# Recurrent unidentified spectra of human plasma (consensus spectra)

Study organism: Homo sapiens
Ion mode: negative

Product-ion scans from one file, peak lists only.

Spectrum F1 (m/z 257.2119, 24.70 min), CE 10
```
256.236=19
257.048=11
257.212=999
```

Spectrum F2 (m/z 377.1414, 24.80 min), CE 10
```
359.131=33
377.141=999
```

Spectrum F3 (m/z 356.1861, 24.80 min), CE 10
```
112.985=9
356.186=999
```

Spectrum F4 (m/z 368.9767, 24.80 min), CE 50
```
96.960=221
118.993=999
163.113=186
164.116=159
168.989=348
191.108=556
192.111=587
193.114=47
307.301=48
351.290=152
```

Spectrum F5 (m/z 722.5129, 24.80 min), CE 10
```
303.234=139
304.237=16
722.512=999
```

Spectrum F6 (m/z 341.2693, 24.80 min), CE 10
```
340.203=6
341.269=999
```

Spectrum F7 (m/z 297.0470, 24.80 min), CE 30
```
59.013=63
149.009=787
150.008=39
183.012=70
183.139=965
251.238=554
253.253=54
264.984=708
265.984=103
269.248=138
279.233=246
281.016=548
282.016=88
282.995=118
297.047=999
```

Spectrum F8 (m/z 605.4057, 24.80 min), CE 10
```
113.023=7
115.039=38
175.023=7
268.982=6
283.263=8
292.155=6
312.972=5
605.404=999
```

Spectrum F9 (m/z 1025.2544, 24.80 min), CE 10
```
91.022=73
165.040=999
223.028=69
239.059=617
297.047=49
313.078=403
```

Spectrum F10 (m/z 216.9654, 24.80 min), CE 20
```
170.972=14
186.967=42
216.965=999
```

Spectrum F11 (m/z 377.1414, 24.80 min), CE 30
```
84.938=178
99.925=486
100.933=353
116.928=999
117.928=74
267.068=42
315.141=87
333.152=49
333.278=45
341.121=63
359.131=57
377.141=205
```

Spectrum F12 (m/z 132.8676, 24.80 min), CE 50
```
64.006=88
65.010=74
71.013=47
97.931=298
131.031=229
132.867=999
```

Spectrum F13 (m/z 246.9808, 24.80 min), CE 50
```
68.995=72
79.957=323
96.960=222
98.955=40
108.021=41
118.992=699
125.060=63
130.992=999
175.076=54
180.989=51
189.055=48
```

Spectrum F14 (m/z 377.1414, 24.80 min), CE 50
```
84.938=196
99.925=380
100.933=358
116.928=999
117.928=91
```

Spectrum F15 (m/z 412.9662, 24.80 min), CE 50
```
78.959=316
79.957=89
80.963=89
84.938=62
96.960=999
118.992=869
128.107=89
134.036=85
152.995=155
155.000=177
168.989=973
218.986=71
251.238=547
255.232=70
295.228=447
313.238=104
351.326=105
353.306=61
```

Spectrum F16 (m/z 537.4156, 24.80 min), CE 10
```
536.403=27
537.380=12
537.415=999
```

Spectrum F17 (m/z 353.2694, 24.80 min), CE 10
```
352.257=22
353.214=11
353.269=999
```

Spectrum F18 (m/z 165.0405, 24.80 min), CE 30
```
74.991=59
91.022=73
93.001=109
149.009=999
```

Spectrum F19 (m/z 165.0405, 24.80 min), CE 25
```
93.001=72
149.009=999
165.041=86
```

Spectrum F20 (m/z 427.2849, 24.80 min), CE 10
```
426.331=7
427.216=5
427.284=999
```

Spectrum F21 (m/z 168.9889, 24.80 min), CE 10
```
125.096=11
150.008=14
151.006=11
168.989=999
```

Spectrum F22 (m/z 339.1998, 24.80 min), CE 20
```
75.008=6
277.254=5
295.264=29
321.243=8
339.200=999
```

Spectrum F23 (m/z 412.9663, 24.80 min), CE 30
```
118.993=139
168.989=999
218.986=199
368.976=42
```

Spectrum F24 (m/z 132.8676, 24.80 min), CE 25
```
132.867=999
132.900=11
133.040=5
133.066=21
```

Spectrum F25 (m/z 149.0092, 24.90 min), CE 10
```
148.084=14
148.952=116
149.009=999
```

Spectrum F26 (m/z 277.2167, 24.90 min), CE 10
```
276.241=9
277.053=9
277.108=50
277.124=9
277.144=93
277.181=35
277.216=999
```

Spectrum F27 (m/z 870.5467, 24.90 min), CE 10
```
112.986=999
```

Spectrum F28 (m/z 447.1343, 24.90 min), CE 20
```
225.008=24
403.321=28
447.134=999
```

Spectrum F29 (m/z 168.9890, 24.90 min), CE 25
```
74.990=98
78.958=130
81.936=73
93.001=207
94.000=112
97.065=92
125.024=89
125.962=83
148.022=370
150.008=992
150.988=397
151.006=999
151.988=276
152.004=364
152.985=231
153.002=189
166.012=167
168.989=935
```

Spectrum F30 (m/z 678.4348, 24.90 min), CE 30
```
111.082=619
168.044=57
187.098=999
188.101=56
283.264=848
284.268=105
```

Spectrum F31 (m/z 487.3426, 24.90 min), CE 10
```
443.352=14
487.342=999
```

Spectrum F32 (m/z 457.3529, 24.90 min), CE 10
```
315.253=9
457.353=999
```

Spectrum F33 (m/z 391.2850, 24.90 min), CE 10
```
347.295=26
391.284=999
```

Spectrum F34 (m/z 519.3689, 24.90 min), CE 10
```
277.144=35
519.368=999
```

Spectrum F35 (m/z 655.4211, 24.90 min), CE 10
```
61.987=7
89.023=10
323.259=16
433.011=7
437.253=7
610.578=8
655.421=999
```

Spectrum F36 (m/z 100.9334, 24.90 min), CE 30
```
83.931=311
100.933=999
```

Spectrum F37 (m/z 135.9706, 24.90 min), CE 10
```
80.965=16
93.034=16
115.020=6
135.971=999
```

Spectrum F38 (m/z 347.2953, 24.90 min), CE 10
```
346.284=10
346.974=10
347.162=26
347.222=7
347.259=115
347.295=999
347.329=8
```

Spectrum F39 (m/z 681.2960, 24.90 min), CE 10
```
366.939=8
620.430=5
634.615=35
635.615=8
681.295=999
```

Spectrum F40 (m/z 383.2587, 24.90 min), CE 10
```
383.259=999
```

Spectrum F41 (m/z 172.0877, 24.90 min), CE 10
```
156.056=25
172.088=999
```

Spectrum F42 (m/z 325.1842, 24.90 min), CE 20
```
281.249=6
325.184=999
```

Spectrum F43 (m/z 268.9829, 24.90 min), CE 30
```
118.992=999
126.905=903
189.092=80
251.202=50
268.983=127
```

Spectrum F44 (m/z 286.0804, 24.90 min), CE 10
```
68.995=53
112.985=999
241.145=445
```

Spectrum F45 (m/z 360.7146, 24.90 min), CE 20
```
126.904=27
317.249=5
317.284=13
360.714=999
```

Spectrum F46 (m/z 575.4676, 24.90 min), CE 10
```
574.454=45
575.395=9
575.467=999
```

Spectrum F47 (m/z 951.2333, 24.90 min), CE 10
```
91.022=155
165.040=999
223.028=96
239.059=724
297.047=92
313.078=815
314.079=69
```

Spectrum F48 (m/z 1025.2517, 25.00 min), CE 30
```
91.023=435
93.002=57
149.010=187
165.041=999
223.029=638
238.078=69
239.060=90
297.047=48
```

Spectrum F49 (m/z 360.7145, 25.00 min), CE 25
```
126.904=96
317.248=6
317.285=19
360.714=999
```

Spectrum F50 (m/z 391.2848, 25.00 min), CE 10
```
347.295=28
391.284=999
```

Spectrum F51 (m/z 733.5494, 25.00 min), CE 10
```
112.985=22
673.527=509
674.531=121
733.549=999
```

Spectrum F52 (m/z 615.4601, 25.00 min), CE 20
```
148.388=10
224.062=51
615.460=999
```

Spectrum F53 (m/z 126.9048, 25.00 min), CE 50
```
83.931=6
126.905=999
```

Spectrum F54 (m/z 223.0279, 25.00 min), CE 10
```
222.044=11
222.791=14
223.028=999
223.097=6
223.133=10
223.170=8
223.206=7
```

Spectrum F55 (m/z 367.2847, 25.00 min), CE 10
```
279.233=15
367.285=999
```

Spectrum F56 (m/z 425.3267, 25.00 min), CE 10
```
424.315=20
424.350=7
425.201=6
425.327=999
425.361=33
```

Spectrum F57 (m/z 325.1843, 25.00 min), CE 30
```
88.040=373
325.184=999
```

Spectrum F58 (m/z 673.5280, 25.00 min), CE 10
```
673.527=999
```

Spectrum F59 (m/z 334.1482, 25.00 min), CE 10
```
333.208=9
333.243=69
333.280=73
333.315=6
334.148=999
334.247=15
334.283=25
```

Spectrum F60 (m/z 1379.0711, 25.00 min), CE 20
```
593.478=999
594.481=207
```
